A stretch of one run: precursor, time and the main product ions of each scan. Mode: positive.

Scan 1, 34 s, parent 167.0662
peak 103.0068 I=21
peak 120.0806 I=999
peak 121.0829 I=150
peak 123.0561 I=22
peak 149.0585 I=33
peak 150.0714 I=23
peak 167.0681 I=100

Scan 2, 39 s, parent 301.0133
peak 118.0891 I=74
peak 133.0995 I=46
peak 185.0816 I=89
peak 186.0888 I=236
peak 187.0965 I=49
peak 204.0317 I=105
peak 221.0590 I=999
peak 222.0594 I=116
peak 223.0559 I=229
peak 299.0679 I=57

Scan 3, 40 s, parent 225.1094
peak 101.0635 I=182
peak 136.0760 I=106
peak 137.0201 I=94
peak 140.0320 I=112
peak 141.0486 I=91
peak 151.1055 I=91
peak 153.0270 I=85
peak 179.2030 I=100
peak 206.0802 I=97
peak 225.1093 I=999

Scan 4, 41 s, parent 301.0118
peak 128.0435 I=50
peak 137.0581 I=72
peak 147.0773 I=66
peak 185.0804 I=263
peak 186.0903 I=466
peak 204.0317 I=56
peak 221.0599 I=999
peak 222.0629 I=120
peak 223.0553 I=117
peak 299.1525 I=70

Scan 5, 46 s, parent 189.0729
peak 118.0637 I=341
peak 127.0605 I=125
peak 135.0788 I=112
peak 142.0638 I=208
peak 143.0714 I=137
peak 146.0601 I=999
peak 147.0612 I=137
peak 158.0279 I=150
peak 159.0419 I=121
peak 170.0594 I=317

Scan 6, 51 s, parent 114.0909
peak 95.0511 I=45
peak 114.0914 I=999

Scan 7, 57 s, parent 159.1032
peak 81.0717 I=78
peak 83.0510 I=40
peak 95.0798 I=66
peak 97.0647 I=338
peak 99.0800 I=111
peak 113.0929 I=38
peak 117.0619 I=52
peak 125.0013 I=87
peak 130.0675 I=58
peak 141.0907 I=999

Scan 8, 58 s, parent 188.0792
peak 109.0649 I=168
peak 118.0661 I=410
peak 134.9403 I=163
peak 141.0926 I=157
peak 144.0827 I=348
peak 144.8304 I=135
peak 146.0616 I=999
peak 147.0677 I=185
peak 163.9222 I=135
peak 185.0550 I=152

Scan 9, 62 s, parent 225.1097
peak 111.0512 I=78
peak 136.0467 I=61
peak 136.9249 I=66
peak 137.0564 I=68
peak 150.0879 I=59
peak 161.0590 I=66
peak 177.0703 I=83
peak 180.1032 I=71
peak 209.0765 I=158
peak 225.1077 I=999

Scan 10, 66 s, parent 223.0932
peak 109.0654 I=91
peak 111.1003 I=121
peak 131.0540 I=100
peak 137.0829 I=88
peak 164.9810 I=106
peak 165.0911 I=94
peak 167.1122 I=88
peak 178.0721 I=148
peak 192.0669 I=97
peak 223.0923 I=999

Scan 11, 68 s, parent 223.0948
peak 144.0406 I=66
peak 162.0923 I=60
peak 175.0031 I=53
peak 175.0632 I=71
peak 176.9892 I=60
peak 187.0620 I=75
peak 195.1234 I=66
peak 199.0636 I=56
peak 207.1398 I=83
peak 223.0959 I=999

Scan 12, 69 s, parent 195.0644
peak 97.0283 I=75
peak 125.0602 I=78
peak 135.0465 I=143
peak 135.1013 I=72
peak 140.9481 I=85
peak 154.9347 I=114
peak 162.0521 I=94
peak 179.0021 I=75
peak 184.9505 I=91
peak 195.0611 I=999

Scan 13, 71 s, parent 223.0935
peak 79.0549 I=36
peak 124.0750 I=30
peak 135.1123 I=35
peak 155.0693 I=34
peak 163.0299 I=32
peak 165.0955 I=73
peak 181.0195 I=40
peak 205.0713 I=34
peak 206.9976 I=60
peak 223.0958 I=999

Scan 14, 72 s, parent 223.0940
peak 133.0289 I=64
peak 134.1055 I=55
peak 154.9789 I=59
peak 170.0978 I=54
peak 171.0672 I=63
peak 206.0884 I=54
peak 207.1520 I=77
peak 209.0819 I=55
peak 214.0911 I=57
peak 223.0923 I=999

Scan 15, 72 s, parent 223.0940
peak 124.0426 I=25
peak 133.0770 I=23
peak 134.9216 I=23
peak 135.0794 I=29
peak 149.0601 I=26
peak 166.9973 I=22
peak 192.0173 I=37
peak 195.1149 I=23
peak 204.1093 I=26
peak 223.0960 I=999

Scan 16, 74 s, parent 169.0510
peak 81.0693 I=87
peak 102.9784 I=90
peak 123.1107 I=87
peak 141.0524 I=275
peak 143.9951 I=93
peak 146.0454 I=99
peak 151.0543 I=90
peak 151.0778 I=136
peak 160.0544 I=87
peak 169.0495 I=999

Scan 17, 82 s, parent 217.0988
peak 109.0659 I=52
peak 137.0930 I=58
peak 141.0700 I=52
peak 141.0943 I=57
peak 144.0798 I=107
peak 165.0918 I=63
peak 183.0996 I=999
peak 199.0941 I=92
peak 201.1096 I=55
peak 205.0466 I=60

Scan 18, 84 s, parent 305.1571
peak 116.0671 I=72
peak 123.0427 I=64
peak 136.0888 I=83
peak 137.0566 I=142
peak 137.0730 I=174
peak 190.0622 I=83
peak 201.1696 I=64
peak 285.0826 I=69
peak 289.1603 I=88
peak 305.1569 I=999

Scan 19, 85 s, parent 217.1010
peak 99.0422 I=98
peak 123.0800 I=84
peak 137.0969 I=104
peak 139.0733 I=98
peak 144.0798 I=126
peak 155.1105 I=66
peak 174.9897 I=72
peak 183.1014 I=999
peak 184.1029 I=209
peak 201.1079 I=132

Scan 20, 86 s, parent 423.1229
peak 123.0433 I=477
peak 139.0379 I=609
peak 165.0527 I=162
peak 223.0935 I=999
peak 224.0947 I=202
peak 225.1102 I=325
peak 227.1225 I=80
peak 273.0477 I=90
peak 291.0847 I=689
peak 292.0900 I=145

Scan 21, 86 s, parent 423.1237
peak 123.0390 I=106
peak 135.0436 I=60
peak 139.0403 I=443
peak 153.0626 I=66
peak 165.0510 I=46
peak 223.0952 I=999
peak 224.0974 I=54
peak 225.1073 I=174
peak 291.0848 I=480
peak 292.1052 I=55

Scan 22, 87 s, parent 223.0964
peak 128.0645 I=33
peak 137.0196 I=37
peak 137.0563 I=50
peak 147.0437 I=51
peak 150.0611 I=42
peak 156.0784 I=46
peak 180.0733 I=45
peak 205.0803 I=28
peak 205.1280 I=29
peak 223.0940 I=999

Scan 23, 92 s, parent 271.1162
peak 123.0842 I=84
peak 159.1135 I=70
peak 178.0569 I=114
peak 189.0070 I=112
peak 209.0715 I=73
peak 212.0243 I=87
peak 228.0823 I=81
peak 228.1312 I=87
peak 257.0394 I=78
peak 271.1169 I=999

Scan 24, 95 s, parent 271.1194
peak 83.0924 I=72
peak 118.0144 I=70
peak 130.0692 I=62
peak 153.1283 I=75
peak 189.1721 I=67
peak 194.1311 I=82
peak 211.1002 I=67
peak 224.0979 I=65
peak 228.1155 I=137
peak 271.1201 I=999

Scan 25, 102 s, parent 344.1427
peak 153.0535 I=251
peak 154.0553 I=90
peak 155.0756 I=147
peak 181.0484 I=254
peak 185.0825 I=999
peak 211.0761 I=158
peak 251.1388 I=101
peak 268.0706 I=117
peak 269.0812 I=96
peak 278.0925 I=90

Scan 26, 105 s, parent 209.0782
peak 85.0615 I=71
peak 109.1034 I=89
peak 110.1047 I=71
peak 169.0803 I=63
peak 179.0588 I=60
peak 190.1265 I=79
peak 193.0841 I=60
peak 193.1263 I=63
peak 199.0547 I=60
peak 209.0817 I=999

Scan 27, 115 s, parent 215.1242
peak 99.0439 I=79
peak 128.0382 I=76
peak 163.0767 I=94
peak 192.9785 I=82
peak 195.0815 I=106
peak 197.0782 I=88
peak 197.1177 I=109
peak 198.1490 I=167
peak 199.0918 I=125
peak 215.1270 I=999

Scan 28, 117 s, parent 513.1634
peak 149.0550 I=120
peak 238.1730 I=141
peak 251.1241 I=388
peak 252.1267 I=244
peak 265.1147 I=110
peak 283.1493 I=453
peak 327.1778 I=100
peak 431.1622 I=120
peak 452.1711 I=175
peak 513.1566 I=999

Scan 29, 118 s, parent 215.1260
peak 83.0479 I=69
peak 86.0638 I=69
peak 137.0570 I=71
peak 142.9999 I=76
peak 164.0941 I=69
peak 168.0736 I=150
peak 177.0071 I=74
peak 198.1485 I=101
peak 200.0788 I=76
peak 215.1237 I=999

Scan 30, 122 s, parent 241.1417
peak 99.0430 I=81
peak 123.0888 I=79
peak 163.0833 I=76
peak 163.1056 I=84
peak 165.0917 I=81
peak 187.0746 I=81
peak 189.0917 I=118
peak 195.1209 I=79
peak 197.1289 I=73
peak 241.1392 I=999

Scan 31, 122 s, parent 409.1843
peak 125.0645 I=62
peak 184.0718 I=67
peak 209.0765 I=119
peak 217.1301 I=54
peak 321.1324 I=79
peak 342.6588 I=67
peak 358.1286 I=63
peak 365.1474 I=113
peak 392.2327 I=60
peak 409.1845 I=999

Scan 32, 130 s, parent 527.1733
peak 95.0894 I=128
peak 255.1142 I=108
peak 269.1397 I=216
peak 271.0300 I=454
peak 272.0536 I=108
peak 283.1545 I=295
peak 325.1594 I=193
peak 329.0825 I=111
peak 465.1746 I=179
peak 527.1700 I=999

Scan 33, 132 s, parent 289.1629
peak 135.1213 I=85
peak 139.0748 I=85
peak 146.0921 I=108
peak 153.0542 I=99
peak 188.0955 I=94
peak 216.1019 I=88
peak 227.0597 I=82
peak 253.1429 I=119
peak 265.0228 I=79
peak 289.1591 I=999

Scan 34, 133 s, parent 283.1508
peak 99.0509 I=31
peak 127.1130 I=32
peak 139.0509 I=59
peak 167.0405 I=36
peak 171.0507 I=33
peak 189.0948 I=30
peak 265.1415 I=73
peak 281.1425 I=118
peak 281.2460 I=32
peak 283.1497 I=999

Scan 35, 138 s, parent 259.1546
peak 85.0511 I=815
peak 107.0847 I=947
peak 127.0755 I=973
peak 154.9430 I=684
peak 172.1053 I=710
peak 189.1024 I=710
peak 207.0986 I=789
peak 222.1216 I=999
peak 229.1289 I=842
peak 243.1200 I=999

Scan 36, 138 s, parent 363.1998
peak 89.0598 I=82
peak 167.0448 I=92
peak 193.0827 I=117
peak 207.0678 I=100
peak 218.0906 I=80
peak 221.0749 I=85
peak 345.1683 I=87
peak 347.1147 I=145
peak 361.2034 I=92
peak 363.2016 I=999

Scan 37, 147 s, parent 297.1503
peak 131.0449 I=319
peak 133.0634 I=798
peak 145.0658 I=396
peak 199.0776 I=414
peak 221.1168 I=272
peak 253.1193 I=331
peak 263.0827 I=290
peak 279.1406 I=999
peak 280.1327 I=420
peak 295.1494 I=976

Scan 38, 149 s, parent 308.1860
peak 131.0494 I=69
peak 145.0624 I=81
peak 149.0585 I=319
peak 159.0807 I=77
peak 161.0532 I=78
peak 163.0774 I=239
peak 175.0715 I=88
peak 177.0914 I=86
peak 233.1054 I=70
peak 308.1851 I=999

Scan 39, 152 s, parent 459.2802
peak 89.0610 I=486
peak 133.0845 I=733
peak 134.0904 I=192
peak 177.1103 I=462
peak 178.1149 I=121
peak 221.1361 I=251
peak 309.1950 I=110
peak 311.1065 I=93
peak 457.2107 I=93
peak 459.2830 I=999

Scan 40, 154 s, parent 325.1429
peak 123.0431 I=203
peak 169.0681 I=281
peak 173.0625 I=181
peak 181.0506 I=269
peak 192.1265 I=159
peak 241.0944 I=225
peak 297.1476 I=231
peak 307.1389 I=506
peak 323.1420 I=955
peak 325.1455 I=999

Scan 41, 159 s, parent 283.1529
peak 97.0632 I=185
peak 121.0298 I=162
peak 123.0424 I=407
peak 124.0443 I=232
peak 225.1089 I=172
peak 247.1347 I=220
peak 266.1444 I=159
peak 267.1645 I=156
peak 281.1402 I=169
peak 283.1512 I=999

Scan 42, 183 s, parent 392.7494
peak 89.0609 I=856
peak 133.0867 I=999
peak 155.1003 I=549
peak 166.0900 I=538
peak 177.1102 I=450
peak 195.1214 I=222
peak 243.1523 I=350
peak 262.1564 I=859
peak 384.2328 I=345
peak 391.1943 I=552

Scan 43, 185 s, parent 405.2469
peak 89.0598 I=110
peak 131.0784 I=60
peak 133.0860 I=135
peak 166.0889 I=60
peak 167.0713 I=85
peak 199.1272 I=60
peak 381.1989 I=61
peak 403.1251 I=67
peak 403.2066 I=78
peak 405.2461 I=999

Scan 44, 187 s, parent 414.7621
peak 89.0599 I=859
peak 133.0867 I=999
peak 144.0775 I=427
peak 166.0857 I=252
peak 167.0683 I=326
peak 177.1103 I=364
peak 188.1014 I=263
peak 199.1230 I=402
peak 243.1462 I=364
peak 413.2132 I=391

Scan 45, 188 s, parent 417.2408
peak 89.0609 I=999
peak 102.0667 I=228
peak 133.0865 I=711
peak 144.0754 I=298
peak 166.0912 I=365
peak 167.0717 I=640
peak 173.0579 I=238
peak 177.1156 I=563
peak 188.1022 I=184
peak 221.1400 I=245

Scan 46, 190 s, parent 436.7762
peak 89.0596 I=999
peak 131.0747 I=242
peak 133.0844 I=793
peak 177.1121 I=575
peak 188.1042 I=416
peak 221.1379 I=271
peak 265.1647 I=253
peak 417.1626 I=268
peak 435.1946 I=330
peak 435.2362 I=492

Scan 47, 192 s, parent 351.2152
peak 139.0778 I=24
peak 168.0797 I=21
peak 181.0497 I=76
peak 259.0851 I=19
peak 289.1790 I=21
peak 333.2009 I=51
peak 341.1059 I=165
peak 349.1619 I=62
peak 349.2015 I=115
peak 351.2139 I=999

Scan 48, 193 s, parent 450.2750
peak 89.0586 I=455
peak 124.0788 I=286
peak 133.0868 I=999
peak 134.0874 I=295
peak 151.0379 I=185
peak 155.0997 I=544
peak 168.1075 I=225
peak 175.0949 I=180
peak 177.1145 I=528
peak 243.1483 I=348

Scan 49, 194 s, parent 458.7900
peak 89.0602 I=999
peak 103.0369 I=305
peak 133.0842 I=322
peak 155.1020 I=248
peak 177.1081 I=432
peak 188.1016 I=355
peak 199.1204 I=218
peak 221.1397 I=412
peak 457.1481 I=342
peak 457.2333 I=211

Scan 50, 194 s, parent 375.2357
peak 83.0485 I=36
peak 95.0550 I=38
peak 189.1310 I=32
peak 230.0891 I=45
peak 248.1075 I=36
peak 269.1192 I=31
peak 301.2029 I=36
peak 309.1162 I=33
peak 373.1674 I=31
peak 375.2353 I=999

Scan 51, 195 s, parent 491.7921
peak 89.0581 I=451
peak 133.0864 I=871
peak 144.0782 I=387
peak 177.1079 I=472
peak 188.1029 I=544
peak 210.1177 I=799
peak 221.1346 I=624
peak 232.1300 I=561
peak 483.2798 I=999
peak 483.7765 I=438

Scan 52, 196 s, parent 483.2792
peak 89.0608 I=919
peak 133.0856 I=999
peak 144.0757 I=400
peak 166.0924 I=548
peak 177.1115 I=967
peak 188.1059 I=341
peak 199.1240 I=412
peak 221.1362 I=214
peak 480.2718 I=223
peak 481.2813 I=469

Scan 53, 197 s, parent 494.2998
peak 89.0597 I=766
peak 102.0648 I=113
peak 133.0868 I=999
peak 155.0998 I=145
peak 177.1131 I=575
peak 199.1215 I=154
peak 221.1404 I=168
peak 254.1440 I=147
peak 265.1606 I=138
peak 491.2619 I=207

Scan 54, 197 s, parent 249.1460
peak 133.0506 I=55
peak 135.0788 I=45
peak 174.0721 I=57
peak 188.0879 I=57
peak 191.0703 I=41
peak 192.0672 I=50
peak 227.0699 I=45
peak 232.1717 I=55
peak 233.1537 I=62
peak 249.1460 I=999

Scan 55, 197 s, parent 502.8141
peak 89.0602 I=664
peak 133.0853 I=758
peak 144.0778 I=249
peak 155.0978 I=300
peak 166.0902 I=300
peak 177.1105 I=797
peak 188.1026 I=344
peak 210.1141 I=278
peak 221.1396 I=445
peak 501.2594 I=999

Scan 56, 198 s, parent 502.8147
peak 89.0581 I=999
peak 133.0850 I=922
peak 155.0986 I=330
peak 177.1072 I=555
peak 188.1007 I=239
peak 199.1292 I=191
peak 211.1697 I=178
peak 221.1403 I=197
peak 500.2679 I=144
peak 501.2626 I=531

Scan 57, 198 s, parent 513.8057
peak 89.0606 I=999
peak 133.0865 I=838
peak 157.0869 I=387
peak 177.1123 I=733
peak 211.1728 I=473
peak 254.1466 I=421
peak 505.2871 I=681
peak 505.7988 I=462
peak 506.3013 I=399
peak 513.8003 I=866

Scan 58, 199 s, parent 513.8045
peak 89.0597 I=999
peak 133.0850 I=788
peak 166.0894 I=519
peak 177.1080 I=248
peak 210.1144 I=278
peak 232.1284 I=255
peak 254.1463 I=225
peak 502.8171 I=372
peak 511.2668 I=211
peak 511.3251 I=319

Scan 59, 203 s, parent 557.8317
peak 89.0579 I=791
peak 133.0838 I=999
peak 137.0656 I=336
peak 177.1085 I=346
peak 547.3465 I=554
peak 549.3260 I=379
peak 549.8217 I=412
peak 555.3414 I=535
peak 556.2794 I=379
peak 557.8290 I=563

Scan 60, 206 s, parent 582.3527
peak 89.0605 I=588
peak 133.0843 I=864
peak 168.1061 I=276
peak 177.1128 I=999
peak 184.0741 I=196
peak 221.1390 I=491
peak 579.3145 I=464
peak 579.3560 I=287
peak 580.2892 I=210
peak 580.3438 I=436

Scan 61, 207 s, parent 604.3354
peak 89.0564 I=75
peak 144.0768 I=70
peak 177.1091 I=81
peak 232.1292 I=131
peak 254.1439 I=130
peak 601.2959 I=62
peak 601.8550 I=125
peak 602.3412 I=147
peak 602.8352 I=121
peak 604.3354 I=999

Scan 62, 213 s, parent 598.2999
peak 161.0619 I=44
peak 167.0712 I=114
peak 184.0733 I=999
peak 185.0775 I=117
peak 265.0913 I=46
peak 379.2147 I=52
peak 423.2223 I=47
peak 595.3434 I=236
peak 596.3497 I=90
peak 598.3007 I=580

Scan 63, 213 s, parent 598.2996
peak 125.0019 I=51
peak 143.1044 I=34
peak 167.0732 I=63
peak 184.0728 I=999
peak 185.0763 I=41
peak 249.1204 I=33
peak 351.1814 I=34
peak 595.3398 I=225
peak 596.2950 I=67
peak 598.2979 I=983

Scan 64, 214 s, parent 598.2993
peak 124.9986 I=39
peak 181.0498 I=29
peak 184.0732 I=999
peak 185.0776 I=81
peak 193.0875 I=37
peak 299.1129 I=36
peak 595.3454 I=140
peak 596.2768 I=40
peak 596.3387 I=85
peak 598.2989 I=686

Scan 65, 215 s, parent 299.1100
peak 97.0301 I=55
peak 122.0995 I=59
peak 235.1171 I=56
peak 242.0012 I=56
peak 246.1084 I=59
peak 247.0834 I=65
peak 279.2025 I=83
peak 280.1506 I=56
peak 297.1675 I=74
peak 299.1100 I=999

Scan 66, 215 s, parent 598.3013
peak 86.0992 I=41
peak 125.0010 I=57
peak 166.0627 I=42
peak 184.0729 I=999
peak 185.0785 I=50
peak 247.1353 I=47
peak 299.1105 I=53
peak 595.3511 I=149
peak 596.3535 I=68
peak 598.2985 I=848

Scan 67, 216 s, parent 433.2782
peak 95.0503 I=37
peak 182.0940 I=27
peak 198.0852 I=26
peak 219.1096 I=31
peak 287.1482 I=33
peak 289.1887 I=26
peak 304.0612 I=29
peak 395.2246 I=26
peak 431.2174 I=57
peak 433.2769 I=999

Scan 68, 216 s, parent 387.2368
peak 97.0752 I=41
peak 105.0701 I=53
peak 109.1009 I=51
peak 123.0857 I=42
peak 151.0372 I=41
peak 207.0860 I=46
peak 340.1308 I=50
peak 351.2185 I=80
peak 385.1327 I=48
peak 387.2362 I=999

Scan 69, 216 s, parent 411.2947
peak 117.0922 I=513
peak 123.0845 I=194
peak 143.1110 I=229
peak 219.1611 I=191
peak 391.1838 I=180
peak 393.1989 I=191
peak 394.2454 I=246
peak 409.1569 I=212
peak 409.2214 I=461
peak 409.2529 I=999

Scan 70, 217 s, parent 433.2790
peak 123.0820 I=33
peak 151.0769 I=34
peak 243.1312 I=36
peak 245.1405 I=38
peak 317.1407 I=33
peak 413.2454 I=29
peak 431.2166 I=56
peak 431.2411 I=57
peak 431.2646 I=54
peak 433.2770 I=999

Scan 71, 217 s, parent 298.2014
peak 111.0807 I=185
peak 137.1320 I=134
peak 138.0513 I=174
peak 159.0801 I=174
peak 172.1399 I=222
peak 181.1190 I=164
peak 211.0582 I=134
peak 265.1822 I=200
peak 280.1901 I=254
peak 298.2042 I=999

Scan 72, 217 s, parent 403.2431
peak 83.0862 I=616
peak 207.0922 I=506
peak 307.1455 I=506
peak 330.1234 I=479
peak 350.2425 I=465
peak 384.1371 I=506
peak 384.2000 I=616
peak 387.2390 I=698
peak 401.1601 I=999
peak 401.2148 I=574

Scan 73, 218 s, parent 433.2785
peak 123.0793 I=41
peak 137.0592 I=56
peak 137.0974 I=57
peak 181.0549 I=40
peak 191.1460 I=90
peak 379.2438 I=40
peak 417.2580 I=50
peak 431.2076 I=50
peak 431.2581 I=101
peak 433.2769 I=999

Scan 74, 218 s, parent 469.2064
peak 89.0594 I=155
peak 124.0792 I=155
peak 244.0991 I=168
peak 407.2147 I=155
peak 447.4449 I=155
peak 466.2502 I=287
peak 466.2874 I=221
peak 467.2102 I=158
peak 467.2651 I=729
peak 469.2037 I=999

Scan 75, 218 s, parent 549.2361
peak 105.0324 I=606
peak 245.1651 I=480
peak 247.1372 I=645
peak 265.1424 I=889
peak 267.0849 I=362
peak 269.0952 I=346
peak 273.1094 I=338
peak 347.1837 I=385
peak 376.1797 I=338
peak 547.2858 I=999

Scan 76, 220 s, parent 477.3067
peak 127.0385 I=59
peak 133.0679 I=68
peak 173.0927 I=75
peak 191.1402 I=77
peak 219.0521 I=72
peak 474.7478 I=60
peak 475.2376 I=127
peak 475.2725 I=116
peak 475.3174 I=66
peak 477.3025 I=999

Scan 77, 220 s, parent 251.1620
peak 109.0966 I=141
peak 111.0816 I=81
peak 117.0732 I=100
peak 138.0980 I=72
peak 145.1026 I=94
peak 172.0945 I=85
peak 204.1154 I=78
peak 223.1279 I=103
peak 249.1071 I=132
peak 251.1649 I=999

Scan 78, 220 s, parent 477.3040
peak 99.0426 I=61
peak 125.0987 I=38
peak 199.1075 I=42
peak 251.1613 I=44
peak 321.1616 I=41
peak 370.2061 I=39
peak 419.2251 I=48
peak 475.2290 I=39
peak 475.2691 I=110
peak 477.3059 I=999

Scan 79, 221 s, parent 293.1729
peak 125.0952 I=54
peak 157.0990 I=112
peak 176.1042 I=55
peak 209.1130 I=83
peak 211.0680 I=55
peak 247.1751 I=76
peak 251.1595 I=86
peak 259.2181 I=57
peak 291.1533 I=98
peak 293.1743 I=999

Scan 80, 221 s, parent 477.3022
peak 95.0853 I=34
peak 99.0427 I=48
peak 135.0853 I=35
peak 159.1202 I=43
peak 251.1634 I=147
peak 387.2137 I=36
peak 422.2634 I=33
peak 456.2154 I=35
peak 475.2611 I=178
peak 477.3024 I=999

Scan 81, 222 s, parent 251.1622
peak 92.0085 I=26
peak 95.1249 I=23
peak 121.1000 I=29
peak 129.0660 I=25
peak 151.1100 I=41
peak 162.0752 I=27
peak 199.0655 I=33
peak 217.0605 I=23
peak 247.0891 I=23
peak 251.1633 I=999

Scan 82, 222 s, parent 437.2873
peak 135.0856 I=52
peak 191.0674 I=60
peak 204.0973 I=65
peak 206.1556 I=50
peak 225.1059 I=54
peak 235.0803 I=56
peak 399.2208 I=41
peak 435.2368 I=457
peak 435.2685 I=326
peak 437.2866 I=999

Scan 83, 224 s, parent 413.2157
peak 135.0793 I=84
peak 173.0579 I=84
peak 211.1331 I=84
peak 233.1124 I=56
peak 255.1686 I=94
peak 267.1270 I=82
peak 359.1980 I=98
peak 393.2595 I=59
peak 411.2225 I=97
peak 413.2143 I=999

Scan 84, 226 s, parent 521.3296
peak 157.1027 I=54
peak 182.0978 I=64
peak 184.0733 I=60
peak 207.1388 I=56
peak 289.0938 I=63
peak 291.2044 I=64
peak 295.1816 I=51
peak 500.2452 I=57
peak 519.2913 I=223
peak 521.3284 I=999

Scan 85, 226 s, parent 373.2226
peak 83.0871 I=101
peak 111.0772 I=116
peak 171.0994 I=116
peak 175.0926 I=103
peak 183.0974 I=109
peak 211.0963 I=98
peak 245.1323 I=105
peak 298.0037 I=98
peak 337.1983 I=135
peak 373.2196 I=999

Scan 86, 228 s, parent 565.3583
peak 161.0799 I=53
peak 191.0682 I=56
peak 329.2121 I=55
peak 337.1020 I=59
peak 394.1824 I=63
peak 449.2392 I=55
peak 549.3073 I=57
peak 563.2863 I=233
peak 563.3476 I=395
peak 565.3582 I=999

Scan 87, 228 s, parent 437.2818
peak 143.1064 I=36
peak 145.1025 I=64
peak 152.0605 I=36
peak 167.0700 I=43
peak 217.1405 I=38
peak 417.2416 I=64
peak 419.2764 I=60
peak 435.2329 I=247
peak 435.2700 I=320
peak 437.2858 I=999

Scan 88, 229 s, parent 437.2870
peak 191.0997 I=40
peak 203.0623 I=26
peak 205.0864 I=30
peak 281.1638 I=27
peak 417.2482 I=53
peak 420.2810 I=35
peak 435.2077 I=112
peak 435.2412 I=271
peak 435.2700 I=316
peak 437.2856 I=999

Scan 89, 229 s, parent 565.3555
peak 267.0957 I=65
peak 321.1103 I=62
peak 355.1152 I=90
peak 371.1536 I=78
peak 463.2368 I=84
peak 562.3399 I=88
peak 563.2894 I=189
peak 563.3461 I=499
peak 563.3959 I=82
peak 565.3579 I=999

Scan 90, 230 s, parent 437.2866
peak 119.0822 I=62
peak 199.1350 I=37
peak 209.0502 I=34
peak 417.2546 I=37
peak 418.2254 I=38
peak 419.2617 I=44
peak 423.1850 I=32
peak 435.2401 I=315
peak 435.2729 I=656
peak 437.2873 I=999

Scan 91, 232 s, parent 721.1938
peak 147.0426 I=67
peak 209.0450 I=97
peak 302.0674 I=56
peak 391.2045 I=56
peak 393.1841 I=64
peak 393.2361 I=58
peak 433.1136 I=116
peak 434.1125 I=73
peak 719.3992 I=88
peak 721.1912 I=999

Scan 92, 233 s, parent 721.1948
peak 182.0479 I=84
peak 327.1966 I=77
peak 349.1945 I=124
peak 409.2157 I=71
peak 433.1131 I=257
peak 661.1726 I=82
peak 705.3823 I=82
peak 718.4132 I=88
peak 719.4028 I=120
peak 721.1943 I=999

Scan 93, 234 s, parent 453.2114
peak 209.0779 I=148
peak 309.1669 I=92
peak 335.1808 I=292
peak 336.1771 I=88
peak 393.2265 I=136
peak 433.2474 I=103
peak 450.2454 I=82
peak 450.3018 I=137
peak 451.2657 I=999
peak 453.2094 I=759

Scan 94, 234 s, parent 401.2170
peak 109.1055 I=153
peak 157.0864 I=170
peak 179.0343 I=93
peak 213.1088 I=193
peak 227.1261 I=105
peak 303.6754 I=98
peak 381.2387 I=95
peak 399.2071 I=142
peak 399.2881 I=100
peak 401.2217 I=999

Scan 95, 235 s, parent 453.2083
peak 125.0949 I=68
peak 209.0788 I=112
peak 235.0955 I=69
peak 309.1633 I=97
peak 335.1858 I=192
peak 377.1896 I=80
peak 393.2213 I=139
peak 450.2469 I=79
peak 451.2672 I=999
peak 453.2065 I=867

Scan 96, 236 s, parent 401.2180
peak 83.0863 I=120
peak 97.1002 I=273
peak 99.0799 I=103
peak 107.0854 I=145
peak 175.0979 I=200
peak 213.1089 I=105
peak 214.1165 I=118
peak 381.2708 I=118
peak 399.2374 I=155
peak 401.2200 I=999

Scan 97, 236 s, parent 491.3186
peak 151.1125 I=31
peak 225.1152 I=28
peak 335.1741 I=29
peak 393.2271 I=27
peak 419.2419 I=29
peak 489.2417 I=140
peak 489.2857 I=90
peak 489.3215 I=32
peak 489.7529 I=37
peak 491.3186 I=999

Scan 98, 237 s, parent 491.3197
peak 97.0587 I=29
peak 133.1002 I=30
peak 187.0767 I=26
peak 275.1638 I=39
peak 287.1008 I=24
peak 319.1204 I=23
peak 488.2922 I=25
peak 489.2451 I=37
peak 489.2895 I=85
peak 491.3171 I=999

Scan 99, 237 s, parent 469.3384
peak 117.0892 I=478
peak 121.0386 I=210
peak 123.0432 I=197
peak 175.1320 I=236
peak 251.1237 I=275
peak 285.0238 I=193
peak 431.2899 I=174
peak 449.2567 I=308
peak 467.2670 I=999
peak 469.3323 I=236

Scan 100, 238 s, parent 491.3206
peak 123.0422 I=29
peak 147.1198 I=39
peak 167.1059 I=25
peak 307.1378 I=29
peak 430.3614 I=40
peak 440.1790 I=27
peak 475.2632 I=27
peak 489.2560 I=42
peak 489.2870 I=55
peak 491.3208 I=999

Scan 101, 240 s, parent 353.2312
peak 99.0431 I=46
peak 125.0590 I=47
peak 135.0892 I=47
peak 167.1198 I=46
peak 230.0884 I=47
peak 257.1102 I=52
peak 268.1277 I=50
peak 271.1215 I=55
peak 351.2141 I=286
peak 353.2299 I=999

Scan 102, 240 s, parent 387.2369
peak 95.0842 I=74
peak 107.0880 I=131
peak 125.0971 I=153
peak 189.1109 I=108
peak 231.1006 I=71
peak 369.2265 I=93
peak 370.2279 I=84
peak 385.1833 I=85
peak 385.2514 I=80
peak 387.2402 I=999

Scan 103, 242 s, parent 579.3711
peak 251.1228 I=47
peak 341.1733 I=51
peak 403.2106 I=52
peak 416.2597 I=43
peak 466.2291 I=53
peak 523.3348 I=47
peak 576.3212 I=62
peak 577.2946 I=120
peak 577.3392 I=288
peak 579.3672 I=999

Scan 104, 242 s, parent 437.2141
peak 153.0920 I=63
peak 167.0708 I=79
peak 178.0943 I=50
peak 191.1526 I=56
peak 235.0930 I=54
peak 378.2354 I=66
peak 379.1930 I=58
peak 417.2636 I=92
peak 435.2699 I=999
peak 437.2158 I=440

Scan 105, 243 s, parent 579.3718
peak 139.0763 I=67
peak 171.0937 I=47
peak 173.0952 I=59
peak 293.1416 I=49
peak 379.2039 I=60
peak 401.2120 I=57
peak 529.5893 I=47
peak 576.3543 I=50
peak 577.3380 I=404
peak 579.3694 I=999

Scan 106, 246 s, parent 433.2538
peak 125.0969 I=249
peak 189.1113 I=122
peak 227.1281 I=573
peak 245.1373 I=999
peak 246.1395 I=106
peak 397.2213 I=212
peak 415.2396 I=328
peak 416.2361 I=95
peak 431.2440 I=104
peak 433.2528 I=376

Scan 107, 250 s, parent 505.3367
peak 227.1301 I=108
peak 251.1245 I=103
peak 300.1530 I=87
peak 321.1694 I=74
peak 467.2972 I=108
peak 486.3298 I=72
peak 489.3564 I=86
peak 502.3062 I=74
peak 503.2970 I=355
peak 505.3321 I=999

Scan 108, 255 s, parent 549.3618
peak 157.0520 I=30
peak 165.0901 I=39
peak 184.0772 I=52
peak 335.1838 I=33
peak 434.2701 I=31
peak 546.3035 I=38
peak 547.2489 I=65
peak 547.2881 I=124
peak 547.3528 I=125
peak 549.3601 I=999

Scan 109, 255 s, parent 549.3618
peak 124.9985 I=17
peak 184.0734 I=24
peak 190.0795 I=17
peak 400.1552 I=18
peak 488.2566 I=18
peak 533.2924 I=19
peak 546.3506 I=25
peak 547.2883 I=95
peak 547.3491 I=72
peak 549.3623 I=999

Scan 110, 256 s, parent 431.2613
peak 107.0853 I=75
peak 151.0371 I=69
peak 214.1156 I=66
peak 227.1267 I=72
peak 249.1443 I=71
peak 388.2893 I=72
peak 395.2817 I=66
peak 429.2095 I=122
peak 429.2613 I=122
peak 431.2650 I=999

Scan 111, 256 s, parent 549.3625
peak 133.1046 I=30
peak 243.0946 I=38
peak 382.2399 I=32
peak 388.2240 I=34
peak 529.2650 I=34
peak 546.3469 I=69
peak 547.2455 I=49
peak 547.2891 I=154
peak 547.3603 I=98
peak 549.3618 I=999

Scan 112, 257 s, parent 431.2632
peak 121.0994 I=88
peak 245.1377 I=68
peak 264.1170 I=49
peak 298.1342 I=61
peak 361.6883 I=49
peak 388.2948 I=87
peak 415.2320 I=69
peak 429.2295 I=112
peak 429.2718 I=167
peak 431.2579 I=999

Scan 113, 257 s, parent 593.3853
peak 141.0919 I=51
peak 176.0737 I=65
peak 292.1992 I=60
peak 417.2225 I=83
peak 419.2517 I=57
peak 590.3676 I=72
peak 590.4056 I=92
peak 591.3030 I=254
peak 591.3518 I=162
peak 593.3837 I=999

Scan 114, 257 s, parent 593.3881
peak 125.0965 I=73
peak 311.2203 I=61
peak 379.1955 I=62
peak 431.2287 I=82
peak 573.2887 I=59
peak 590.3279 I=60
peak 590.3721 I=99
peak 591.2688 I=73
peak 591.3224 I=208
peak 593.3866 I=999

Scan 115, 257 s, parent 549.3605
peak 184.0724 I=74
peak 189.1055 I=37
peak 225.1144 I=40
peak 277.1431 I=43
peak 529.3063 I=40
peak 546.3506 I=76
peak 547.2551 I=42
peak 547.2938 I=110
peak 547.3464 I=156
peak 549.3621 I=999

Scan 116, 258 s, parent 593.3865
peak 125.0939 I=35
peak 147.1080 I=37
peak 346.6597 I=41
peak 401.2102 I=38
peak 559.2922 I=42
peak 590.1790 I=43
peak 590.2897 I=47
peak 590.3889 I=50
peak 591.3209 I=267
peak 593.3883 I=999

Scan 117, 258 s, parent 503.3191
peak 125.0939 I=83
peak 187.1100 I=61
peak 227.1272 I=73
peak 299.2161 I=57
peak 369.2492 I=56
peak 389.6830 I=53
peak 467.2734 I=57
peak 485.2660 I=65
peak 501.2766 I=147
peak 503.3122 I=999

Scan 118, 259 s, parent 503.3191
peak 207.1015 I=57
peak 223.1350 I=61
peak 228.1219 I=51
peak 231.1402 I=53
peak 274.1147 I=46
peak 349.1645 I=46
peak 487.2945 I=50
peak 500.3063 I=67
peak 501.2918 I=153
peak 503.3221 I=999
